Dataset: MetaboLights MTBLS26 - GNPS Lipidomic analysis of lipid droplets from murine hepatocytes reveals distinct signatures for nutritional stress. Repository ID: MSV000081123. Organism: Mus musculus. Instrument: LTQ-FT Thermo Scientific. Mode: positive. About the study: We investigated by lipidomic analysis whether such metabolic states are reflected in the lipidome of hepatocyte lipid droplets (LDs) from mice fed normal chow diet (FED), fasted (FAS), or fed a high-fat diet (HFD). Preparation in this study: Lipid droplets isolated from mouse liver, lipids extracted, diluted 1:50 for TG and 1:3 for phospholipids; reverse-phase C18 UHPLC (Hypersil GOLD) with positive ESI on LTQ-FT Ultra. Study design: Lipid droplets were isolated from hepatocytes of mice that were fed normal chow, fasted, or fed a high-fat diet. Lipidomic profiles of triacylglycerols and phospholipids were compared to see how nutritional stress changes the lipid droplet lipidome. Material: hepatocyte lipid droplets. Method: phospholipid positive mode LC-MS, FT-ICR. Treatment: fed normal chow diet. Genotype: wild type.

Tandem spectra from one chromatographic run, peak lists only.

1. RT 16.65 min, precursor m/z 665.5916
313.2350:6 327.2490:44 339.2910:24 353.2191:36 361.2273:28 381.2820:6 383.2502:100 409.2559:24 552.2032:5 553.2806:5 605.5868:11 608.3513:9 609.4589:38 648.3594:8

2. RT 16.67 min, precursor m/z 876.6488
548.2811:34 550.3529:100 566.5892:42 576.6959:13 577.6981:21 578.3206:8 578.8697:6 601.7605:19 602.4177:5 634.7273:2 693.6348:11 815.3194:7 858.9443:20 859.5993:5

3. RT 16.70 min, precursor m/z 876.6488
531.3212:6 548.5664:50 550.4304:100 566.3923:79 568.2391:13 576.8892:5 577.4169:6 597.7131:11 601.3045:17 602.3865:13 603.3684:18 693.6479:11 747.3132:6 858.8209:12

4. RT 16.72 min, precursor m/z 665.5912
325.3219:11 327.2527:42 339.2690:10 341.3098:9 353.2156:45 361.2703:17 383.2141:100 409.3320:41 504.2663:10 605.6653:10 608.3592:14 609.2571:45 647.8668:22 648.5670:30

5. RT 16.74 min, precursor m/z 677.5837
203.2324:8 229.1144:7 270.3159:18 287.1579:26 288.1560:29 339.4025:6 355.2798:67 356.1946:100 487.3963:6 488.3776:23 515.1793:6 516.3141:37 642.3530:6 660.1887:55

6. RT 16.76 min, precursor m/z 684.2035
221.1445:3 266.9460:4 280.9992:3 340.9668:35 354.9899:20 358.6776:2 428.9578:100 444.9252:3

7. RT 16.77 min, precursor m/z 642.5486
303.2606:42 304.2284:21 305.2731:3 306.2867:8 337.2336:26 338.3172:20 339.3260:20 340.3237:28 359.1617:92 360.1654:100 361.2713:27 362.2695:41 385.1879:5 386.2574:6

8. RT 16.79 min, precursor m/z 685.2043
221.1427:3 267.0439:5 267.9615:2 281.0367:3 282.1311:3 340.9763:28 341.9755:25 355.0088:14 355.9795:17 358.3928:3 428.9165:59 429.8928:100 445.9867:3

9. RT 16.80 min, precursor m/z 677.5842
203.2325:12 229.2081:9 269.1200:22 270.2537:15 287.2069:41 288.2390:27 355.2382:100 356.2209:97 487.4901:11 488.3861:26 515.5809:12 516.3481:31 659.4453:9 660.3852:67

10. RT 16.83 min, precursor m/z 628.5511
327.2064:17 328.2231:20 329.2153:8 465.3262:29 466.3384:100 467.3336:73 610.3514:9 611.3275:13

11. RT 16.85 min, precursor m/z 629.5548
153.1763:10 327.1752:8 328.1420:19 341.3519:9 361.1870:9 440.4174:24 465.4139:28 466.3200:41 467.3280:100 468.4956:89 485.4401:19 573.4181:10 611.5511:13 612.3746:15

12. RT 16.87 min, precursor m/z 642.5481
303.2066:26 304.2509:26 305.2428:3 306.2561:4 337.2683:18 338.3162:20 339.2812:20 340.2050:25 359.1780:82 360.1645:100 361.1641:29 362.2498:32 385.3042:6 386.2593:6

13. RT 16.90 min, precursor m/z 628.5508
327.1654:14 328.1970:19 329.2275:6 465.3351:30 466.3239:100 467.3469:54 610.4291:12 611.3627:10

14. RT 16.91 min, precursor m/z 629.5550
328.3204:17 329.0849:13 330.2762:13 359.3259:14 465.4528:14 466.3974:23 467.3465:73 468.4215:100 485.4583:9 555.4255:15 573.0778:9 573.6045:11 611.5262:13 612.5040:17

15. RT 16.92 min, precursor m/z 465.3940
109.1239:10 121.1274:12 123.1217:5 127.0804:29 135.1068:19 149.1372:12 151.1261:6 153.1171:4 163.1327:7 201.1341:6 247.2004:25 265.1714:100 321.2205:9 391.2912:7

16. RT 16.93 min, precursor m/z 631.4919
327.2364:4 349.1837:17 465.3093:30 487.3230:100

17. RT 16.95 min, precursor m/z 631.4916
327.1902:5 349.1795:17 465.3174:30 487.3000:100

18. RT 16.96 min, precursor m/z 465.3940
109.1468:10 121.1094:11 123.1007:5 127.0770:30 135.1293:18 149.1168:11 151.1294:5 163.1600:6 165.1596:5 201.1029:6 247.1858:29 265.1910:100 321.1856:8 391.2901:8

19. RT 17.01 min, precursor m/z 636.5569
313.1812:2 337.2271:28 339.2343:30 363.3156:3 601.4302:100 619.3654:92

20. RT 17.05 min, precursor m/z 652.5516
263.1884:7 327.1819:5 355.2191:71 463.2749:95 490.7657:2 491.3320:100 635.3131:8

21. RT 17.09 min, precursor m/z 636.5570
289.2433:3 335.2523:2 337.3301:28 339.3229:30 363.3591:3 601.4468:94 619.3821:100

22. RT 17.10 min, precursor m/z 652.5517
245.1655:2 263.1471:7 327.1630:5 355.2350:68 463.2945:87 491.3243:100 634.9127:2 635.5046:6

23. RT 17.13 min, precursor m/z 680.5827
264.3183:8 350.2355:10 382.8709:9 463.2818:16 491.5004:14 493.3133:8 495.4546:5 518.6722:10 596.4072:15 645.5547:24 648.6756:16 661.5027:9 662.6190:100 663.3356:9

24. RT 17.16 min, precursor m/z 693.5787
352.3082:50 353.3479:28 355.2666:93 361.3583:35 383.2677:76 407.3264:44 408.3325:35 409.3358:44 411.2143:100 437.3621:32 633.4807:47 658.6430:30 676.2710:30 676.8040:27

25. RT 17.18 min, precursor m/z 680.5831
356.1759:12 383.3408:14 465.3463:9 466.5368:9 491.4648:35 506.4390:10 519.3784:17 567.6359:14 581.3622:11 582.4415:9 645.3431:10 661.5355:26 662.5168:100 663.1700:37

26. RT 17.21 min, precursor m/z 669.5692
293.2989:16 311.1557:100 312.2675:11 313.3038:13 328.2406:28 329.3156:13 339.3195:9 341.2718:89 342.1323:11 384.0948:19 385.2998:37 387.2394:21 396.3518:14 651.3997:60

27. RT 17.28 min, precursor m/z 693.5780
339.2954:22 351.2190:52 352.3199:59 353.1687:32 355.2271:100 357.3091:13 361.2936:13 383.2288:25 407.2965:30 408.2280:46 409.4068:26 411.2890:73 675.4238:20 676.6855:25

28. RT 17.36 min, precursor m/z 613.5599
313.3208:45 314.2855:41 339.2643:37 340.3840:31 342.3398:8 354.9899:14 356.0362:37 357.0654:38 358.1021:41 452.3863:23 486.7697:8 578.3914:100 595.6091:33 596.4268:75

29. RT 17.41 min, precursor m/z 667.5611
311.2443:23 312.3384:5 327.1753:62 339.3865:4 341.2177:18 361.2857:4 363.2785:8 367.2828:8 369.3071:7 383.1579:100 463.2868:7 505.5256:3 603.5823:3 649.4474:8

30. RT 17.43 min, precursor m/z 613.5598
267.0756:9 313.2343:43 314.3154:40 339.3059:50 340.2657:43 341.2129:21 355.9949:44 357.0583:100 358.0970:69 452.4466:24 544.7216:12 578.5929:75 595.7030:41 596.4354:80

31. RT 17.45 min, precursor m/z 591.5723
251.2153:2 265.3134:3 279.2658:7 307.1765:5 313.3496:6 318.2944:32 332.3394:4 335.2560:9 556.4490:100 573.6237:20 574.4078:3

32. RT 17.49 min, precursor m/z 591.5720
243.2616:2 251.1682:4 261.3161:10 279.2795:8 307.2249:5 313.2220:13 318.2450:49 332.1172:5 335.2715:15 522.6871:2 556.4442:100 559.3390:3 573.6069:45 574.3660:4

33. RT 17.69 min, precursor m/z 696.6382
311.3825:23 368.2893:4 370.4210:6 371.4221:3 395.1730:2 397.3023:51 423.2944:42 425.3591:3 577.4220:80 625.5878:2 661.6155:60 678.2710:7 678.9351:5 679.5787:100

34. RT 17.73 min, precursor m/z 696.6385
311.2801:23 339.2815:3 370.2752:3 371.1680:4 386.3399:2 397.2853:38 423.3044:50 425.4120:4 577.5012:73 595.2834:3 633.6482:4 661.6282:57 678.9421:9 679.6732:100

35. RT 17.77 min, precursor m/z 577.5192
135.1043:10 137.1511:5 149.1223:10 151.1131:8 163.1066:8 191.2212:4 221.2505:5 239.0758:29 247.2185:32 265.1919:100 297.3366:3 313.1948:32 321.3172:15 503.4375:11

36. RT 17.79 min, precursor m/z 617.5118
279.2489:6 305.1159:11 313.1718:32 335.1700:32 339.2777:41 361.2040:100 453.5504:2 454.5036:2 455.5041:4 599.2827:6

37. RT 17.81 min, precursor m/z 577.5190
149.1097:11 151.1141:7 177.1496:3 191.2288:2 221.1763:5 239.0408:24 247.2155:28 264.2777:5 265.1953:100 297.2860:4 313.1837:30 321.2983:10 503.5208:11

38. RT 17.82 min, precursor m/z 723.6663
423.2236:68 424.2242:9 425.3888:21 449.2832:32 450.1136:12 575.6051:18 577.5056:9 603.4891:38 604.2557:21 660.4786:98 677.9288:13 678.6640:100 705.4779:35 706.2973:12

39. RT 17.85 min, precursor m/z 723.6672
423.3082:53 424.3009:16 425.2818:15 426.2108:8 449.2616:18 450.4301:14 451.3339:9 452.3324:11 603.5351:30 604.4998:19 659.9153:8 660.5345:69 678.5317:100 705.5726:29

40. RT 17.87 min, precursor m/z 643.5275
303.1796:6 305.2378:20 339.2027:51 341.1974:9 342.3106:5 359.1444:25 361.2082:100 369.2629:5 467.4113:4 481.3289:8 578.5649:8 579.5250:4 624.4783:5 625.5474:9

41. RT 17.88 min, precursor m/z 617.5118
279.2068:3 305.2515:10 313.1793:18 335.1589:22 339.1632:38 361.1989:100 455.3192:2 598.5892:2 599.4803:3

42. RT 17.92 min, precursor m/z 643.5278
303.2350:5 305.0634:19 337.2527:7 339.1931:42 341.3386:5 359.1458:28 361.1677:100 369.3161:4 467.3149:5 578.5314:11 579.6790:7 606.6161:4 624.5064:10 625.4647:9

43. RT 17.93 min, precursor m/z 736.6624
437.3895:48 438.3835:4 439.2899:68 463.2612:100 465.3101:31 485.3849:3 574.5382:5 575.4158:90 577.4805:11 591.3188:9 603.5161:19 701.5009:5 718.4380:5 719.4838:19

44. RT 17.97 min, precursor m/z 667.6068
312.3115:3 327.1618:49 341.3062:19 363.3861:7 369.2883:3 370.4518:3 383.1649:100 464.2672:5 478.5147:3 492.4153:3 505.3250:2 506.4635:5 650.4861:2

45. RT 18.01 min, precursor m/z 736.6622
435.4741:6 437.2597:60 438.7413:5 439.3373:75 463.2828:100 465.4032:27 575.4468:81 577.5218:12 591.3658:8 592.4330:5 603.4670:28 701.3904:5 718.6452:11 719.5075:14

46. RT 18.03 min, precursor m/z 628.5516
327.1898:21 355.2568:12 439.2997:17 467.3370:100

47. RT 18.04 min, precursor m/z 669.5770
283.2097:11 303.2509:20 329.2330:12 331.2076:7 337.3055:9 339.2252:9 359.2466:100 361.2843:15 363.4153:10 367.2386:14 369.1967:11 385.2069:36 386.9678:9 389.2985:29

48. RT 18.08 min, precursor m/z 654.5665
327.1826:3 355.2305:40 383.2283:3 437.2857:4 465.3216:94 493.3230:100 637.3442:16

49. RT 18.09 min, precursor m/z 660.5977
273.1324:18 291.1941:37 333.2277:15 350.3492:14 351.2968:55 352.3041:100 370.2876:27 488.3030:16 516.3572:17 563.4696:18 581.4880:20 582.5323:15 600.3987:31 642.5318:19

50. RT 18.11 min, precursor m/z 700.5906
310.9865:6 331.1771:51 370.3963:29 385.3883:6 392.3158:100 426.2041:8 551.1669:4 551.7728:4 552.4465:6 642.4202:5 664.4882:12 681.7379:6 682.7045:22 683.6068:5

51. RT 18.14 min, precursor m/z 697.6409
311.2692:8 397.2377:15 398.3752:11 423.3860:12 424.2945:10 553.4765:3 577.9226:5 578.5239:36 662.5154:39 679.5329:10 680.4825:100

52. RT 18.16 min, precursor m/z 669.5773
303.1570:17 329.2406:21 331.2586:11 337.2444:21 359.2615:100 361.2272:10 363.2018:10 367.4164:19 385.3450:61 387.4245:24 389.3332:29 395.3040:10 605.6919:10 651.4286:10

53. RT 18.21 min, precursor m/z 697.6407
271.1703:2 313.2788:2 369.3928:2 397.2827:8 398.3220:14 423.3573:16 424.3819:23 553.5399:5 577.6371:4 578.4328:52 606.7469:3 662.5961:57 679.7323:16 680.5560:100

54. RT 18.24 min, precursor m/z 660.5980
291.2032:42 350.2532:14 351.2915:61 352.2686:100 370.2176:25 487.2764:25 488.2714:29 515.3452:22 516.3475:36 563.5092:17 581.5023:22 582.5784:14 600.4962:30 642.5593:14

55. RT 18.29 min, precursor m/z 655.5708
327.2042:3 355.2455:35 356.2151:29 383.2115:2 437.3117:3 438.3160:4 465.3934:52 466.3570:82 493.3324:48 494.3184:100 637.3820:5 638.3748:21

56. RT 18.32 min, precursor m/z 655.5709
327.3228:3 328.2700:2 355.2047:31 356.2477:31 383.2001:2 384.1904:3 437.2900:2 438.2862:4 465.3544:43 466.3145:89 493.3855:43 494.3767:100 637.4720:3 638.3284:20

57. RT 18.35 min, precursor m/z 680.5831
245.1803:2 263.2853:7 383.2521:81 409.2452:5 437.2693:6 463.2771:90 465.2986:3 491.3675:27 519.3536:100 582.5540:3 645.3251:2 661.5061:29 662.6107:15 663.4202:8

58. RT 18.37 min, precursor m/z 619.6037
197.1915:3 264.2543:11 276.2872:4 313.0809:3 332.3845:64 339.2816:3 346.2444:18 363.2840:9 527.4280:16 550.5473:4 560.9689:4 584.5503:100 601.2303:52 601.9103:19

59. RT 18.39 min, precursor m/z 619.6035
264.3057:11 309.2643:5 321.2292:3 332.2888:64 337.2490:5 346.3418:10 363.3227:3 475.3707:3 505.3579:4 527.6072:13 550.6895:10 584.5412:100 600.7353:12 601.4920:93

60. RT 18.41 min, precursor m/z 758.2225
221.0317:4 248.9561:5 264.9426:7 266.9617:4 281.0104:100 340.9838:18 354.9850:8 414.8832:6 428.9609:29 502.8587:40 596.4075:3 740.4758:10

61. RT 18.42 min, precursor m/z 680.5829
245.1920:3 263.1486:7 383.2399:90 409.3390:6 437.3032:6 463.3135:97 465.3401:4 491.3487:28 519.3636:100 645.4464:2 661.5577:7 662.5819:5 663.3663:10

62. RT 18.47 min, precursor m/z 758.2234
221.0311:4 248.9447:5 264.9756:7 266.9702:3 280.9833:100 298.7925:8 324.9254:2 340.9608:18 354.9843:8 414.9402:7 428.9746:28 502.8144:38 740.5646:7

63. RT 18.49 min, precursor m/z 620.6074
283.3202:5 321.3766:7 332.3724:9 347.2843:9 459.3134:5 482.4112:5 483.4879:11 528.4454:7 546.4988:10 552.6864:6 585.6235:46 588.3520:8 602.6402:100 603.4598:21

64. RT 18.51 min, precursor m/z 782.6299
201.1210:15 285.1656:15 287.1488:11 293.1805:13 311.1932:21 437.2977:92 461.2992:68 463.2767:91 485.2581:14 487.3035:13 511.2712:17 621.3908:60 747.4644:13 765.4920:100

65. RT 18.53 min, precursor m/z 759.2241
264.9594:6 281.0258:100 282.0051:37 340.9787:18 341.9743:7 355.0197:8 414.9750:6 428.9000:23 429.9125:16 463.2953:9 502.8370:29 503.8559:28 597.3704:16 741.5135:31

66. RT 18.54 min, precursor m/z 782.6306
201.1238:14 267.1308:11 285.1668:12 287.2060:11 293.1964:13 311.1815:19 437.2740:100 461.2833:63 463.2939:98 487.3152:12 511.2906:18 621.3695:51 747.4953:11 765.4697:98

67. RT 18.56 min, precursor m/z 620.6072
263.3179:10 297.2253:11 298.2666:9 323.2797:11 332.2088:27 333.2174:23 346.3786:11 454.3132:8 528.4335:21 546.4791:12 552.9145:20 585.5771:31 602.6064:100 603.5541:38

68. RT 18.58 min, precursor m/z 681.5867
263.2112:6 264.2093:4 383.2505:46 384.2469:58 409.2547:3 437.3204:3 438.3435:6 463.3433:41 464.2832:86 491.3289:7 492.3756:23 519.3613:24 520.3572:100 664.3987:12

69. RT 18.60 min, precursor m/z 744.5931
423.4243:18 425.2305:7 447.3625:9 449.4018:7 461.3905:9 463.3932:12 471.2045:8 487.3265:14 583.4773:32 599.4994:11 603.5322:8 709.5421:18 726.5052:9 727.4163:100

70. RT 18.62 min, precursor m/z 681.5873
263.0830:6 264.1818:5 383.2213:55 384.2545:60 410.2963:5 437.2956:3 438.3820:8 463.3141:47 464.3060:84 491.3664:10 492.3412:25 519.4439:38 520.3719:100 664.3578:15

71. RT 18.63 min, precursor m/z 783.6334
201.0900:10 285.1556:10 293.1898:13 311.1902:25 437.3224:100 438.2949:8 461.2816:49 463.2985:73 487.2992:9 511.2912:18 621.3888:45 747.4578:10 765.4595:73 766.4055:16

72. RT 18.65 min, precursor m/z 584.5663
139.0818:4 151.1769:13 153.1744:2 165.1185:10 179.1658:9 235.1358:13 253.0766:100 272.2166:4 313.2556:8 314.2657:15 316.3801:17 332.2846:12 567.2328:2

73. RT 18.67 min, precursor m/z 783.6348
201.0983:11 285.2085:10 293.1833:14 311.1874:22 437.2781:100 438.2916:14 461.2524:41 463.2966:63 464.3109:9 487.2999:9 511.2873:18 621.3867:42 765.5111:65 766.5161:18

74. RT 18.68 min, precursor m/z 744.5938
287.2897:10 423.3445:16 425.2350:9 449.3575:13 461.2461:11 463.3678:18 471.3514:8 487.3879:15 583.4846:23 597.5090:12 603.5134:11 709.5696:20 726.5438:10 727.4839:100

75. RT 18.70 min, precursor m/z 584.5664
165.1075:9 193.2352:4 235.2179:17 253.0753:100 254.2178:2 272.3249:4 313.2044:6 314.2297:18 315.3365:2 316.2356:22 332.2781:9

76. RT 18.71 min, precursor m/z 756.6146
201.1179:5 267.1646:4 285.1422:7 293.1998:13 311.1631:20 411.2772:100 435.3526:9 437.2893:20 463.3860:4 485.2652:4 511.2993:14 595.4233:24 721.6164:4 739.4395:38

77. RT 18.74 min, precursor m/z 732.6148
201.0774:3 243.2604:4 261.2542:7 317.1817:4 435.3046:11 437.2618:35 461.3020:30 463.2907:29 465.3297:3 571.3984:72 599.4066:4 697.4452:16 714.8600:5 715.4725:100

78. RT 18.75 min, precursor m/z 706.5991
261.1515:6 383.2467:4 409.2769:31 411.2700:16 435.2804:10 437.2852:16 461.3001:16 463.2912:77 465.3112:10 489.2974:6 545.3785:100 573.3887:6 671.4775:17 689.4041:62

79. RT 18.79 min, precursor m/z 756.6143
201.0957:3 227.0950:4 269.2966:3 285.2150:6 293.1716:15 311.1969:21 410.7530:3 411.2916:100 435.2704:6 437.2889:11 485.2948:3 511.2766:15 595.3884:20 739.4649:31

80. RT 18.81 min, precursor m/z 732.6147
201.1068:3 243.1493:3 261.1591:7 317.3014:4 411.2928:3 435.2747:10 437.3225:29 461.2891:26 463.2891:25 465.4396:3 571.4063:57 599.4023:3 697.4455:15 715.4210:100

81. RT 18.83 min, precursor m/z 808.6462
201.2072:6 269.1601:3 293.1816:9 311.1891:12 337.2575:3 463.2866:100 465.3089:3 487.2759:10 511.2673:12 573.4080:3 577.4166:4 647.3975:21 773.4639:3 791.5272:36

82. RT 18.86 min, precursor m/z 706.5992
201.1932:5 261.1369:7 409.2799:25 411.2693:22 435.2726:9 437.2600:15 461.2584:21 463.3211:85 465.2904:13 489.3397:5 545.3903:100 573.3892:6 671.4238:19 689.3761:61

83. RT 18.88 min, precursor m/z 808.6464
201.2032:5 269.1557:2 293.1928:8 311.2080:11 337.1972:3 463.3075:100 465.3268:3 487.2859:10 511.3045:11 573.4127:3 577.3948:3 647.4204:20 773.5239:4 791.5079:37

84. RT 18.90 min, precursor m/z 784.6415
293.1626:14 294.1914:10 311.1839:26 312.1796:18 437.3019:86 438.2922:100 462.3117:14 463.3015:20 464.3158:22 511.3058:12 512.3204:20 622.4055:35 766.4802:67 767.4850:11

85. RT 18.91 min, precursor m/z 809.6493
201.1248:5 293.1986:9 311.1696:11 337.1951:3 463.3084:100 464.3156:13 465.3222:3 487.2825:12 511.3083:10 573.4037:3 647.4496:20 773.5201:3 791.4902:32 792.5408:7

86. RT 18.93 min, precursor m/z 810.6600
201.1053:7 293.1764:10 294.2055:6 311.1829:13 312.1757:9 463.3331:81 464.3432:100 487.3538:8 488.3174:12 511.3048:7 512.3058:12 648.4250:28 774.5635:6 792.4991:60

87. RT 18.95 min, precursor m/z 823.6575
505.3974:17 523.5031:39 524.4194:12 525.4030:12 531.3442:32 549.3289:61 550.4853:17 551.5182:15 566.4693:13 577.4864:47 763.6074:18 764.5123:100 787.4443:14 805.5400:34

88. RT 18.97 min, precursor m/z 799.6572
515.4739:83 516.3634:51 517.3992:40 519.4214:25 525.4492:18 542.3623:100 543.4266:70 560.4636:47 575.4325:34 604.4615:42 626.5256:46 763.5706:47 780.6025:31 781.3522:65

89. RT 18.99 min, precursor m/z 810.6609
201.0998:7 293.1975:9 311.1828:11 312.2161:8 463.2923:80 464.3071:100 465.3288:7 487.3426:9 488.3293:11 511.3043:8 512.3113:13 648.4343:31 774.5302:7 792.5056:58

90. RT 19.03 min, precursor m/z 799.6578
453.4698:33 515.4363:100 516.4589:81 517.4908:37 518.1699:46 519.0341:62 525.6443:32 542.3774:34 543.3383:73 560.3460:32 575.5446:45 626.4312:39 730.6685:25 781.5168:50

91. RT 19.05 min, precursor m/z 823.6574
505.3652:12 523.4589:23 531.4451:28 549.3856:72 550.3817:20 551.5502:12 577.5750:36 578.4851:11 623.5623:10 763.3213:17 764.4398:100 765.4644:11 788.6110:14 805.6370:20
